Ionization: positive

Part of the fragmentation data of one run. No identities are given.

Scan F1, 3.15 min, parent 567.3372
x <- c(567.332, 181.049, 133.087, 375.114, 502.728, 437.673, 337.198, 371.101, 565.302, 420.149, 450.228, 134.088, 294.349, 111.041, 165.053, 186.089, 313.116, 525.113, 393.203, 393.661, 307.081, 352.925)
rel <- c(100.0, 24.3, 22.7, 13.9, 12.3, 11.4, 11.0, 9.8, 9.8, 9.1, 9.1, 8.8, 8.8, 8.5, 8.5, 8.5, 8.5, 8.5, 8.2, 8.2, 7.9, 7.9)

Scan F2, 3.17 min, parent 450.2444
x <- c(450.247, 89.059, 331.189, 427.010, 80.056, 179.072, 210.136, 322.116, 210.110, 289.104, 418.214, 414.975, 309.122, 342.904, 354.184, 229.069, 414.292, 221.082, 295.132, 447.232, 146.997, 213.017)
rel <- c(100.0, 11.5, 8.4, 7.8, 7.6, 7.6, 7.6, 7.6, 6.9, 6.9, 6.9, 6.7, 6.1, 6.1, 6.1, 5.9, 5.9, 5.5, 5.5, 5.5, 5.2, 5.2)

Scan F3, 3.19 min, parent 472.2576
x <- c(472.253, 469.247, 469.750, 249.153, 133.090, 123.051, 217.086, 285.142, 283.152, 125.070, 151.082, 383.098, 451.150, 340.050, 174.060, 362.141, 89.061, 275.092, 299.064, 331.124, 385.139, 427.741)
rel <- c(100.0, 24.2, 15.8, 14.6, 13.0, 12.4, 12.1, 9.3, 8.7, 8.4, 8.2, 8.2, 8.2, 7.9, 7.6, 7.6, 7.3, 7.3, 7.0, 7.0, 7.0, 7.0)

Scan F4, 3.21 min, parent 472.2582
x <- c(472.261, 469.257, 337.047, 470.285, 89.058, 318.096, 433.664, 217.079, 240.108, 247.123, 235.114, 291.120, 338.057, 451.163, 455.241, 285.135, 186.128, 231.079, 306.079, 470.722, 133.071, 235.087)
rel <- c(100.0, 18.1, 11.4, 9.4, 7.0, 7.0, 7.0, 6.6, 6.2, 6.2, 6.0, 6.0, 5.6, 5.6, 5.6, 5.2, 5.0, 5.0, 5.0, 5.0, 4.8, 4.8)

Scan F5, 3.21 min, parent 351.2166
x <- c(351.213, 333.208, 203.048, 120.079, 249.069, 251.042, 304.068, 235.095, 264.929, 213.053, 125.053, 331.999, 293.172, 349.201, 230.946, 265.172, 247.933, 263.125, 289.048, 207.010, 230.134, 271.102)
rel <- c(100.0, 8.5, 4.8, 4.6, 4.6, 4.6, 4.6, 4.4, 4.4, 4.3, 4.1, 4.1, 3.9, 3.9, 3.8, 3.8, 3.6, 3.6, 3.6, 3.4, 3.4, 3.4)

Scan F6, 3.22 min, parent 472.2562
x <- c(472.259, 469.261, 470.535, 470.326, 254.142, 370.102, 470.661, 298.168, 461.768, 469.750, 102.082, 133.088, 147.102, 233.033, 174.065, 210.116, 255.132, 441.070, 445.190, 332.956, 94.029, 335.194)
rel <- c(100.0, 13.5, 11.6, 9.2, 9.0, 8.6, 8.2, 7.6, 7.6, 7.3, 6.7, 6.7, 6.7, 6.5, 6.1, 6.1, 6.1, 6.1, 6.1, 5.9, 5.7, 5.3)

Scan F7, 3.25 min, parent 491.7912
x <- c(483.280, 232.127, 490.193, 484.273, 144.073, 166.096, 402.205, 358.196, 190.062, 321.189, 413.016, 445.038, 457.274, 399.091, 161.055, 414.134, 488.042, 334.166, 483.778, 127.040, 218.161, 298.084)
rel <- c(100.0, 62.7, 59.4, 57.6, 54.2, 54.2, 52.6, 50.9, 49.2, 49.2, 47.5, 47.5, 47.5, 45.8, 44.1, 42.4, 42.4, 40.7, 40.7, 39.0, 39.0, 39.0)

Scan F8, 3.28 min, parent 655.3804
x <- c(655.389, 371.148, 299.094, 476.983, 652.858, 291.154, 460.563, 278.037, 285.035, 390.150, 283.092, 471.175, 287.989, 309.169, 326.153, 339.145, 441.155, 595.111, 358.218, 433.050, 483.234, 465.015)
rel <- c(100.0, 11.7, 10.1, 10.1, 8.8, 8.3, 8.3, 7.5, 7.5, 7.5, 7.3, 7.3, 7.0, 7.0, 7.0, 7.0, 7.0, 7.0, 6.8, 6.8, 6.8, 6.5)

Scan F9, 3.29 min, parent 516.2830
x <- c(516.286, 237.111, 188.104, 232.128, 453.024, 340.088, 218.105, 151.042, 174.078, 193.161, 189.105, 277.087, 254.141, 463.227, 370.883, 89.061, 363.239, 195.087, 163.063, 443.191, 514.307, 349.146)
rel <- c(100.0, 11.5, 11.3, 10.2, 8.2, 7.4, 7.1, 6.9, 6.9, 6.7, 6.5, 6.5, 6.3, 6.3, 6.1, 5.8, 5.8, 5.6, 5.4, 5.4, 5.4, 5.2)

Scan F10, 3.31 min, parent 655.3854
x <- c(655.385, 133.085, 652.344, 653.357, 622.028, 653.177, 394.192, 623.059, 327.202, 636.339, 653.238, 460.743, 382.218, 652.308, 342.071, 507.281, 568.658, 177.115, 250.101, 464.912, 500.038, 520.565)
rel <- c(100.0, 11.9, 7.4, 6.6, 6.5, 5.1, 4.8, 4.8, 4.5, 4.3, 4.1, 3.6, 3.2, 3.1, 2.9, 2.9, 2.8, 2.7, 2.7, 2.7, 2.7, 2.7)

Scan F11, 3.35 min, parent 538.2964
x <- c(538.293, 378.163, 89.061, 333.123, 276.155, 133.083, 273.153, 161.094, 169.085, 273.126, 326.135, 107.059, 148.002, 207.096, 536.300, 156.958, 385.088, 514.593, 535.285, 302.030, 425.108, 197.030)
rel <- c(100.0, 10.9, 10.6, 10.4, 10.1, 9.6, 9.6, 8.5, 8.5, 8.5, 8.5, 8.2, 8.2, 8.2, 8.2, 8.0, 8.0, 8.0, 7.7, 7.4, 7.4, 7.2)

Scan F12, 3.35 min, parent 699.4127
x <- c(699.417, 644.022, 697.260, 391.148, 328.095, 315.066, 696.865, 207.102, 364.700, 493.278, 614.270, 268.975, 529.121, 566.138, 218.998, 276.082, 418.157, 433.208, 91.046, 641.288, 113.062, 181.051)
rel <- c(100.0, 17.4, 9.6, 7.2, 6.8, 6.6, 6.6, 6.4, 6.4, 6.4, 6.4, 6.2, 6.2, 6.2, 6.0, 5.7, 5.7, 5.7, 5.5, 5.5, 5.3, 5.3)

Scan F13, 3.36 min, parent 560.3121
x <- c(560.311, 89.055, 549.323, 391.068, 311.028, 177.116, 383.747, 175.094, 481.155, 232.128, 280.178, 86.095, 142.086, 189.113, 191.136, 294.112, 549.794, 331.115, 552.373, 193.058, 540.319, 211.170)
rel <- c(100.0, 11.0, 8.7, 8.0, 7.1, 6.9, 6.7, 6.4, 6.4, 5.8, 5.8, 5.7, 5.3, 5.3, 5.3, 5.3, 5.1, 5.0, 5.0, 4.8, 4.8, 4.6)

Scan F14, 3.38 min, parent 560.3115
x <- c(560.307, 549.327, 195.090, 557.855, 557.821, 386.414, 464.081, 426.051, 147.100, 167.102, 364.993, 454.691, 202.041, 557.271, 148.070, 180.113, 424.156, 133.086, 351.034, 378.720, 557.308, 119.092)
rel <- c(100.0, 10.0, 7.6, 7.2, 6.6, 6.4, 6.2, 6.1, 5.3, 5.3, 5.3, 5.3, 5.1, 5.1, 4.7, 4.7, 4.7, 4.5, 4.5, 4.5, 4.5, 4.4)

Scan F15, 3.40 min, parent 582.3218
x <- c(582.324, 184.073, 571.339, 571.834, 579.326, 580.340, 166.088, 306.118, 244.103, 333.203, 399.126, 580.803, 421.166, 536.216, 86.095, 180.047, 213.014, 243.151, 276.160, 330.934, 91.058, 558.010)
rel <- c(100.0, 12.9, 12.5, 8.3, 6.9, 6.3, 5.4, 5.1, 5.0, 4.8, 4.7, 4.5, 4.3, 4.3, 4.0, 4.0, 4.0, 4.0, 4.0, 4.0, 3.9, 3.9)

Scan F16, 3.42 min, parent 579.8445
x <- c(221.140, 199.122, 571.337, 276.163, 320.690, 577.254, 293.016, 355.692, 410.110, 177.128, 578.289, 436.676, 571.831, 275.106, 279.099, 144.078, 155.098, 239.056, 265.170, 133.085, 331.206, 377.185)
rel <- c(100.0, 51.6, 50.5, 46.3, 41.1, 41.1, 34.7, 33.7, 33.7, 32.6, 32.6, 31.6, 31.6, 30.5, 30.5, 29.5, 29.5, 29.5, 29.5, 28.4, 28.4, 28.4)

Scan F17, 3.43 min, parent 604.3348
x <- c(604.337, 601.863, 581.534, 496.097, 573.128, 593.167, 602.330, 247.130, 177.115, 440.031, 188.105, 519.206, 145.085, 179.086, 593.355, 342.193, 601.315, 206.159, 89.058, 298.170, 390.106, 477.992)
rel <- c(100.0, 12.7, 6.4, 5.7, 5.7, 5.7, 5.7, 5.5, 5.4, 5.4, 5.2, 5.2, 5.1, 5.1, 5.1, 4.9, 4.9, 4.7, 4.6, 4.6, 4.6, 4.6)

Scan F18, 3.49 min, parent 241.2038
x <- c(241.205, 123.115, 159.123, 197.081, 95.084, 219.149, 191.011, 222.115, 223.158, 84.081, 95.050, 204.038, 225.077, 150.015, 173.009, 179.064, 198.152, 167.029, 167.072, 209.156, 155.070, 187.109)
rel <- c(100.0, 16.3, 8.9, 8.3, 7.3, 6.9, 6.5, 6.1, 5.0, 4.4, 4.4, 4.4, 4.4, 4.2, 4.0, 3.8, 3.8, 3.6, 3.6, 3.6, 3.4, 3.4)

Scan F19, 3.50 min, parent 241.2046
x <- c(241.207, 140.147, 195.991, 167.067, 202.976, 220.088, 99.079, 194.089, 81.067, 121.058, 153.136, 135.077, 191.142, 223.164, 116.987, 180.991, 230.077, 109.103, 138.990, 123.116, 128.999)
rel <- c(100.0, 12.8, 9.6, 8.7, 8.4, 8.1, 7.6, 7.3, 7.0, 7.0, 6.7, 6.1, 5.8, 5.8, 5.5, 5.5, 5.5, 5.2, 5.2, 4.9, 4.9)

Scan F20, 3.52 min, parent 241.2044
x <- c(241.204, 195.102, 123.115, 197.154, 239.001, 167.062, 210.846, 174.073, 187.064, 201.145, 128.022, 191.021, 220.106, 96.087, 189.084, 165.006, 181.048, 219.153, 163.077, 171.044, 207.134, 219.010)
rel <- c(100.0, 16.7, 12.1, 11.2, 8.3, 7.8, 7.8, 7.4, 6.9, 6.7, 6.5, 6.5, 6.2, 5.6, 5.4, 5.1, 4.9, 4.9, 4.7, 4.7, 4.5, 4.5)

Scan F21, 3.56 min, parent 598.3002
x <- c(184.074, 598.298, 595.326, 383.178, 595.284, 372.104, 227.083, 292.125, 231.137, 538.913, 596.287, 89.059, 503.267, 280.094, 312.119, 416.115, 454.059, 513.506, 279.103, 385.999, 409.043, 359.072)
rel <- c(100.0, 60.6, 19.9, 9.6, 9.3, 9.1, 8.8, 8.8, 8.3, 7.8, 7.8, 7.6, 7.6, 7.3, 7.3, 7.3, 7.3, 7.3, 7.1, 6.8, 6.8, 6.6)

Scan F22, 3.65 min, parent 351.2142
x <- c(351.216, 349.196, 93.074, 191.126, 193.120, 133.090, 328.660, 268.996, 277.093, 137.060, 349.005, 227.132, 263.104, 126.088, 239.029, 234.078, 259.050, 199.109, 329.923, 101.063, 349.237, 256.975)
rel <- c(100.0, 12.5, 3.1, 3.1, 3.0, 2.8, 2.4, 2.3, 2.2, 2.2, 2.2, 2.1, 2.1, 2.0, 2.0, 1.9, 1.9, 1.8, 1.8, 1.7, 1.7, 1.7)

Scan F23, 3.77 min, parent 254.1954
x <- c(254.192, 224.143, 209.118, 192.087, 230.999, 124.078, 197.118, 225.154, 224.106, 109.070, 193.078, 226.180, 133.091, 196.108, 219.203, 252.160, 134.098)
rel <- c(100.0, 33.3, 7.1, 4.1, 3.9, 3.6, 3.3, 3.3, 2.8, 2.7, 2.7, 2.7, 2.6, 2.6, 2.5, 2.1, 2.0)

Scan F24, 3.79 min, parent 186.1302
x <- c(163.115, 181.126, 145.105, 75.026, 127.095, 164.119, 123.118, 84.959, 144.993, 127.071, 143.998, 154.064, 135.945, 174.046, 161.973, 109.017, 143.921, 161.103, 179.031, 115.069, 99.062, 125.992)
rel <- c(100.0, 76.1, 26.8, 21.5, 19.3, 10.5, 8.3, 7.1, 5.6, 4.9, 4.9, 4.7, 4.6, 4.5, 4.3, 4.1, 4.0, 4.0, 4.0, 3.9, 3.8, 3.8)

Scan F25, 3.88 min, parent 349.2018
x <- c(123.082, 305.093, 288.994, 333.211, 245.015, 220.007, 191.053, 338.744, 153.094, 177.089, 140.983, 320.122, 347.213, 164.073, 264.165, 306.094, 308.037, 126.095, 210.117, 241.084, 247.929, 258.153)
rel <- c(100.0, 74.1, 66.7, 62.9, 55.6, 53.7, 51.9, 51.9, 48.1, 48.1, 46.3, 44.4, 44.4, 42.6, 40.7, 40.7, 40.7, 38.9, 38.9, 38.9, 38.9, 38.9)

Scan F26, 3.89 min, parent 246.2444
x <- c(246.246, 109.061, 224.031, 145.105, 131.001, 107.085, 213.074, 225.113, 231.073, 218.072, 197.009, 227.181, 204.133, 236.102, 158.992, 175.031, 187.040, 203.131, 215.028, 221.091)
rel <- c(100.0, 11.0, 11.0, 8.0, 7.5, 6.8, 6.8, 6.8, 6.8, 6.5, 6.0, 5.8, 5.5, 5.5, 5.3, 5.0, 5.0, 4.8, 4.8, 4.8)

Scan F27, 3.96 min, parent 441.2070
x <- c(441.211, 439.200, 189.771, 439.241, 123.116, 422.989, 413.804, 159.073, 213.084, 439.032, 175.150, 220.000, 346.962, 378.133, 136.036, 135.080, 163.153, 217.124, 386.081, 415.069, 184.147, 221.067)
rel <- c(100.0, 12.0, 10.9, 10.2, 9.5, 9.3, 8.3, 7.9, 7.9, 7.9, 7.4, 7.4, 7.2, 7.2, 6.2, 6.0, 6.0, 6.0, 6.0, 6.0, 5.8, 5.8)

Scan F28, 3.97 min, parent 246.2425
x <- c(246.245, 139.059, 227.192, 183.087, 228.154, 186.043, 106.084, 225.057, 182.975)
rel <- c(100.0, 10.6, 8.8, 7.4, 6.3, 5.4, 5.0, 5.0, 3.6)

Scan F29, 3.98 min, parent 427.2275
x <- c(427.231, 271.141, 221.093, 155.108, 218.146, 421.165, 111.087, 402.273, 425.227, 249.109, 380.252, 387.183, 391.098, 226.181, 140.097, 393.248, 209.114, 225.075, 282.097, 291.081, 112.087, 219.054)
rel <- c(100.0, 12.4, 12.1, 9.5, 9.3, 9.0, 8.8, 8.8, 8.0, 7.7, 7.7, 7.5, 7.5, 7.2, 7.0, 6.7, 6.4, 6.4, 6.4, 6.4, 6.2, 6.2)

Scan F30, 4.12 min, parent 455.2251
x <- c(455.227, 267.120, 213.135, 268.134, 312.083, 453.285, 253.038, 258.189, 453.198, 224.981, 235.106, 318.219, 375.812, 97.101, 133.084, 163.040, 188.089, 288.048, 409.110, 211.083, 243.014, 337.824)
rel <- c(100.0, 10.8, 7.3, 7.3, 6.6, 6.4, 6.2, 6.2, 6.2, 6.0, 6.0, 6.0, 6.0, 5.3, 5.3, 5.3, 5.3, 5.3, 5.3, 5.0, 5.0, 5.0)

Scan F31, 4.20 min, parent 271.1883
x <- c(271.189, 207.259, 151.114, 101.029, 83.083, 171.018, 165.043, 253.143, 149.134, 196.083, 203.047, 234.253)
rel <- c(100.0, 10.0, 9.7, 9.4, 8.9, 7.7, 7.1, 6.8, 6.5, 5.9, 5.9, 5.3)

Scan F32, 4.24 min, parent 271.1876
x <- c(271.189, 109.104, 177.013, 209.043, 261.037, 221.068, 170.908, 206.091, 236.074, 251.121, 175.018, 233.952, 262.128, 93.015, 243.109, 223.124, 259.095, 149.131, 255.059, 157.088, 217.170)
rel <- c(100.0, 4.3, 4.0, 3.7, 3.7, 3.6, 3.1, 3.1, 3.0, 2.9, 2.8, 2.8, 2.8, 2.6, 2.5, 2.4, 2.4, 2.3, 2.3, 2.0, 1.9)

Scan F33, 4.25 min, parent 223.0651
x <- c(223.066, 210.015, 143.054, 207.031, 126.044, 154.082, 135.082, 184.966, 197.015, 198.041, 137.003, 163.109, 221.105)
rel <- c(100.0, 42.4, 35.9, 34.8, 31.5, 31.5, 26.1, 26.1, 23.9, 23.9, 21.7, 19.6, 19.6)

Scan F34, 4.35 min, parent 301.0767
x <- c(301.072, 131.048, 239.053, 165.005, 212.069, 143.110, 174.032, 271.070, 218.044, 221.082, 239.936, 266.247, 273.087, 193.053, 231.137, 237.026, 264.116, 299.066)
rel <- c(100.0, 8.7, 8.4, 7.0, 7.0, 6.4, 6.4, 6.4, 6.2, 6.2, 5.6, 5.6, 5.6, 5.0, 5.0, 4.5, 4.5, 4.5)

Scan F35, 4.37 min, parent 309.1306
x <- c(309.131, 307.176, 273.158, 183.993, 265.092, 286.908, 127.076, 307.200, 177.014, 263.200, 291.161, 145.073, 299.015, 283.066, 197.013, 249.149, 287.079, 137.093, 231.174, 251.117, 174.116, 285.120)
rel <- c(100.0, 8.4, 7.7, 7.2, 6.9, 6.9, 6.7, 6.7, 6.2, 6.2, 6.2, 6.0, 6.0, 5.7, 5.5, 5.5, 5.5, 5.0, 5.0, 5.0, 4.5, 4.5)

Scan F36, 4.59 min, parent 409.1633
x <- c(409.160, 345.054, 340.047, 407.262, 407.156, 399.125, 97.102, 196.118, 381.113, 391.142, 140.039, 152.974, 255.126, 302.904, 127.111, 211.070, 367.090, 391.022, 406.199, 149.098, 277.056, 341.225)
rel <- c(100.0, 8.6, 8.0, 7.6, 6.8, 6.2, 6.0, 5.8, 5.8, 5.6, 5.4, 5.4, 5.4, 5.4, 5.2, 5.2, 5.2, 5.2, 5.2, 5.0, 5.0, 4.8)

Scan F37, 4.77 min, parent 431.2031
x <- c(133.063, 297.131, 129.057, 134.070, 358.162, 147.980, 85.062, 219.050, 163.093, 410.491, 182.970, 363.122, 289.053, 107.078, 206.157, 397.157, 103.036, 261.113, 305.126, 329.019, 123.083, 151.076)
rel <- c(100.0, 45.5, 22.2, 16.5, 10.8, 10.2, 9.0, 8.7, 8.1, 8.1, 7.8, 7.8, 7.5, 7.2, 7.2, 7.2, 6.9, 6.9, 6.9, 6.9, 6.6, 6.6)

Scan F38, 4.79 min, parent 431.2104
x <- c(133.065, 297.135, 122.083, 279.119, 129.054, 151.069, 189.015, 387.029, 381.080, 147.066, 111.048, 298.147, 411.280, 172.121, 267.067, 282.857, 390.157, 79.051, 99.987, 134.066, 245.027, 374.197)
rel <- c(100.0, 27.8, 11.2, 10.0, 9.7, 9.5, 8.6, 8.6, 8.3, 7.2, 6.9, 6.9, 6.9, 6.6, 6.6, 6.6, 6.6, 6.3, 6.3, 6.3, 6.3, 6.3)

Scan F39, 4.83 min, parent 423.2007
x <- c(423.198, 421.257, 206.812, 184.076, 299.979, 265.146, 397.151, 413.099, 134.995, 149.104, 310.997, 376.023, 405.240, 261.013, 278.019, 296.092, 360.121, 393.966, 407.241, 254.923, 293.088, 338.927)
rel <- c(100.0, 15.0, 9.5, 8.3, 8.3, 7.0, 7.0, 7.0, 6.8, 6.8, 6.8, 6.8, 6.8, 6.5, 6.3, 6.3, 6.3, 6.3, 6.3, 6.0, 6.0, 6.0)

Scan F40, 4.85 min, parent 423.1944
x <- c(423.198, 421.259, 243.140, 420.796, 223.118, 185.036, 371.009, 376.688, 189.033, 282.133, 237.043, 307.894, 403.027, 187.118, 389.176, 413.199, 149.096, 238.142, 385.296, 401.999, 409.266, 169.088)
rel <- c(100.0, 15.6, 11.6, 10.9, 10.6, 9.6, 8.9, 8.9, 8.3, 8.3, 7.9, 7.9, 7.6, 7.3, 7.3, 7.3, 7.0, 7.0, 7.0, 7.0, 7.0, 6.6)

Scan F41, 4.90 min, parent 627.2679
x <- c(624.035, 627.268, 542.019, 625.033, 265.111, 457.180, 263.079, 331.951, 247.935, 623.711, 335.052, 209.056, 385.175, 246.919, 435.354, 299.189, 540.001, 623.035, 301.076, 394.972, 245.091, 425.281)
rel <- c(100.0, 19.0, 12.5, 11.2, 9.6, 9.3, 8.1, 7.5, 7.3, 7.3, 6.3, 6.0, 6.0, 5.9, 5.9, 5.7, 5.4, 5.0, 4.9, 4.9, 4.7, 4.7)

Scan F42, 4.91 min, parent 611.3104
x <- c(611.306, 135.078, 608.385, 199.131, 467.046, 586.072, 215.024, 283.171, 609.061, 369.211, 557.308, 544.182, 166.086, 211.099, 273.141, 285.224, 295.087, 437.214, 465.192, 473.304, 175.116, 488.189)
rel <- c(100.0, 12.5, 11.7, 10.9, 10.1, 10.1, 9.8, 9.8, 8.8, 8.5, 8.5, 8.0, 7.7, 7.7, 7.7, 7.7, 7.7, 7.7, 7.4, 7.4, 6.9, 6.9)

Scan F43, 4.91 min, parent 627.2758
x <- c(624.029, 627.268, 625.034, 625.317, 244.927, 457.171, 542.029, 353.961, 435.198, 89.061, 225.164, 227.062, 163.113, 401.212, 184.116, 623.019, 217.126, 625.200, 305.150, 394.976, 315.950, 372.994)
rel <- c(100.0, 30.6, 17.2, 16.3, 15.0, 12.7, 11.8, 10.7, 9.5, 8.4, 8.4, 8.4, 7.9, 7.7, 7.5, 7.5, 7.3, 7.3, 6.8, 6.8, 6.6, 6.6)

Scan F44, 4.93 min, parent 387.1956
x <- c(193.085, 332.129, 194.090, 202.114, 316.941, 314.176, 216.036, 121.023, 221.121, 146.994, 363.842, 131.085, 333.684, 333.968, 117.994, 261.139, 344.913, 145.067, 269.146, 321.677, 175.019, 240.984)
rel <- c(100.0, 12.5, 12.0, 10.9, 9.5, 9.2, 8.9, 8.6, 8.6, 8.4, 8.4, 8.1, 8.1, 7.8, 7.5, 7.5, 7.5, 7.2, 7.2, 7.2, 7.0, 7.0)

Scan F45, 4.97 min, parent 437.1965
x <- c(437.193, 275.168, 277.009, 435.251, 251.071, 244.185, 100.047, 225.087, 209.127, 278.161, 247.087, 195.002, 404.136, 427.260, 435.129, 135.103, 142.940, 239.152, 281.045, 301.109, 399.219, 426.188)
rel <- c(100.0, 14.4, 9.7, 9.2, 9.0, 7.9, 7.7, 7.2, 6.9, 6.7, 6.4, 6.2, 6.2, 6.2, 6.2, 5.6, 5.6, 5.6, 5.6, 5.6, 5.6, 5.6)

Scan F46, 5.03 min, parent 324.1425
x <- c(324.140, 277.139, 123.116, 155.032, 279.125, 278.141, 277.107, 139.052, 232.113, 155.050, 157.057, 303.228, 133.080, 154.999, 249.091, 101.098, 177.096, 285.081, 138.068, 229.084, 304.111, 268.101)
rel <- c(100.0, 33.1, 20.2, 18.6, 14.2, 10.5, 10.0, 8.7, 7.9, 7.3, 7.1, 6.6, 6.3, 6.3, 5.8, 5.2, 5.2, 5.2, 5.0, 5.0, 5.0, 4.7)

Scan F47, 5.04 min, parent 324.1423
x <- c(324.140, 277.139, 155.030, 279.122, 298.026, 97.064, 278.143, 136.924, 287.068, 180.946, 279.172, 289.221, 135.078, 294.106, 141.013, 255.044, 281.151, 308.223, 167.023, 263.134, 266.054, 133.087)
rel <- c(100.0, 88.5, 39.1, 31.6, 15.1, 13.5, 12.8, 12.2, 10.2, 9.9, 9.5, 9.5, 9.2, 8.9, 8.2, 8.2, 7.6, 7.6, 7.2, 6.6, 6.6, 6.2)

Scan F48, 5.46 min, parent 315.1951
x <- c(315.197, 187.113, 227.146, 213.125, 129.075, 313.214, 279.234, 188.116, 295.226, 149.057, 113.096, 131.094, 296.268, 179.145, 223.167, 141.060, 222.945, 121.083, 210.052, 124.962, 152.961, 100.993)
rel <- c(100.0, 75.5, 26.5, 21.3, 20.8, 19.9, 17.0, 15.8, 14.4, 13.3, 12.1, 11.5, 11.2, 10.7, 10.4, 10.1, 10.1, 9.8, 8.1, 7.8, 7.8, 7.5)

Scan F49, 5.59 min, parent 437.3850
x <- c(437.389, 157.096, 435.330, 435.216, 209.163, 435.279, 403.797, 358.155, 412.660, 269.025, 283.016, 120.974, 245.024, 256.920, 392.900, 208.066, 287.192, 403.211, 272.172, 379.169, 142.114, 187.017)
rel <- c(100.0, 46.9, 23.2, 16.1, 12.4, 12.4, 11.0, 8.8, 8.5, 7.9, 7.9, 7.1, 7.1, 6.8, 6.5, 6.2, 6.2, 6.2, 5.9, 5.9, 5.6, 5.6)

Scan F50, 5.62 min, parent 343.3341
x <- c(343.332, 282.281, 326.303, 341.210, 122.122, 341.263, 309.894, 306.242, 311.196, 336.847, 315.307, 317.091, 280.142, 192.025, 163.074, 309.095, 228.902, 279.158, 323.194, 201.120, 285.101, 324.962)
rel <- c(100.0, 53.8, 20.4, 16.1, 11.2, 9.7, 9.4, 8.5, 8.5, 7.9, 7.6, 7.6, 7.3, 7.0, 6.7, 6.7, 6.1, 5.8, 5.8, 5.5, 5.5, 5.5)

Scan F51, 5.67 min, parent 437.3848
x <- c(437.385, 435.311, 355.059, 143.108, 139.080, 281.299, 423.670, 114.048, 191.902, 325.369, 340.955, 157.098, 355.175, 215.183, 335.043, 407.927, 133.103, 177.064, 428.872, 435.266, 287.177, 114.071)
rel <- c(100.0, 10.4, 8.5, 8.2, 7.9, 7.9, 7.9, 7.6, 7.6, 7.6, 7.6, 7.3, 7.3, 6.9, 6.6, 6.6, 6.3, 6.3, 6.3, 6.3, 6.0, 5.7)

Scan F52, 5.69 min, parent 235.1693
x <- c(235.170, 99.988, 158.073, 217.111, 211.986, 175.993, 163.145, 125.015, 167.163, 145.014)
rel <- c(100.0, 12.6, 11.6, 9.7, 8.4, 7.4, 6.1, 5.5, 5.5, 5.2)

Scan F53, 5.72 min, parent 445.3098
x <- c(445.312, 419.185, 437.194, 401.175, 420.176, 385.153, 442.190, 399.190, 301.277, 323.263, 84.958, 177.061, 195.133, 304.057, 373.296, 246.082, 312.108, 189.079, 278.015, 166.997, 240.944, 279.144)
rel <- c(100.0, 32.6, 20.4, 19.0, 18.5, 10.9, 10.6, 9.0, 8.2, 8.2, 7.9, 7.9, 7.9, 7.6, 7.3, 6.8, 6.5, 6.2, 6.2, 6.0, 6.0, 6.0)

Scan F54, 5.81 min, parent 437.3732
x <- c(325.331, 420.350, 386.315, 434.935, 399.154, 406.204, 130.999, 123.115, 177.175, 377.121, 113.070, 385.322, 435.254, 242.126, 314.230, 417.675, 403.335, 247.244, 404.340, 171.119, 247.091, 262.012)
rel <- c(100.0, 97.1, 55.7, 55.7, 52.9, 52.9, 51.4, 48.6, 48.6, 48.6, 45.7, 42.8, 42.8, 41.4, 40.0, 40.0, 38.6, 37.1, 35.7, 34.3, 32.9, 32.9)

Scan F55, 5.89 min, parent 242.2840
x <- c(242.287, 238.125, 85.102, 99.000, 198.954, 228.949, 81.069, 158.037, 80.048, 176.101, 218.120, 122.098, 131.020, 147.115, 163.988)
rel <- c(100.0, 10.8, 10.0, 8.0, 8.0, 7.5, 6.6, 6.4, 6.1, 6.1, 6.1, 5.5, 5.5, 5.5, 5.3)

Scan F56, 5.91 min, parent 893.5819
x <- c(893.578, 385.175, 839.426, 889.601, 831.840, 445.303, 801.195, 213.163, 325.319, 586.071, 207.115, 297.091, 304.186, 611.703, 142.948, 297.054, 386.182, 421.225, 556.299, 565.759, 133.979, 249.150)
rel <- c(100.0, 8.6, 8.6, 6.4, 6.0, 5.6, 5.6, 5.4, 5.2, 5.2, 5.0, 4.8, 4.8, 4.8, 4.6, 4.6, 4.6, 4.6, 4.6, 4.6, 4.4, 4.4)

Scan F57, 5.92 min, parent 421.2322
x <- c(421.235, 419.182, 321.136, 419.270, 272.911, 275.014, 364.206, 415.151, 285.120, 373.189, 383.183, 123.046, 396.074, 227.173, 285.228, 307.085, 309.157, 354.197, 98.980, 351.194, 410.203, 419.337)
rel <- c(100.0, 23.3, 13.1, 10.5, 8.9, 7.4, 7.4, 7.2, 7.0, 6.8, 6.5, 6.3, 6.1, 5.4, 5.4, 5.4, 5.4, 5.4, 5.2, 5.2, 5.2, 5.2)

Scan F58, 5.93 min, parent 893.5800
x <- c(893.583, 246.047, 291.071, 790.223, 177.066, 632.452, 743.438, 564.489, 699.009, 851.468, 645.648, 742.559, 379.964, 423.161, 192.068, 168.045, 738.942, 666.416, 698.221, 421.260, 474.240, 584.039)
rel <- c(100.0, 6.5, 5.9, 5.9, 5.8, 5.8, 5.6, 5.2, 5.2, 5.2, 5.0, 5.0, 4.9, 4.9, 4.5, 4.3, 4.3, 4.1, 4.1, 4.0, 4.0, 4.0)

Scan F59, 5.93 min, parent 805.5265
x <- c(805.530, 622.032, 540.787, 689.232, 445.077, 404.282, 584.598, 755.318, 221.072, 253.107, 287.185, 425.186, 505.657, 565.126, 600.159, 695.958, 587.082, 747.348, 801.601, 663.367, 527.177, 558.687)
rel <- c(100.0, 7.3, 7.0, 6.4, 5.9, 5.2, 5.2, 5.2, 5.0, 4.8, 4.8, 4.8, 4.8, 4.8, 4.8, 4.8, 4.6, 4.5, 4.5, 4.3, 4.1, 4.1)

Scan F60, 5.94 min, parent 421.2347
x <- c(421.237, 419.184, 321.146, 419.244, 387.116, 401.729, 122.906, 157.011, 319.214, 369.187, 172.955, 404.462, 335.025, 248.087, 109.100, 264.219, 343.072, 387.244, 412.220, 355.217, 221.058, 378.096)
rel <- c(100.0, 46.8, 16.1, 13.0, 8.6, 8.6, 8.0, 7.8, 7.8, 7.8, 7.5, 7.5, 7.2, 6.9, 6.6, 6.6, 6.6, 6.6, 6.6, 6.4, 6.1, 6.1)
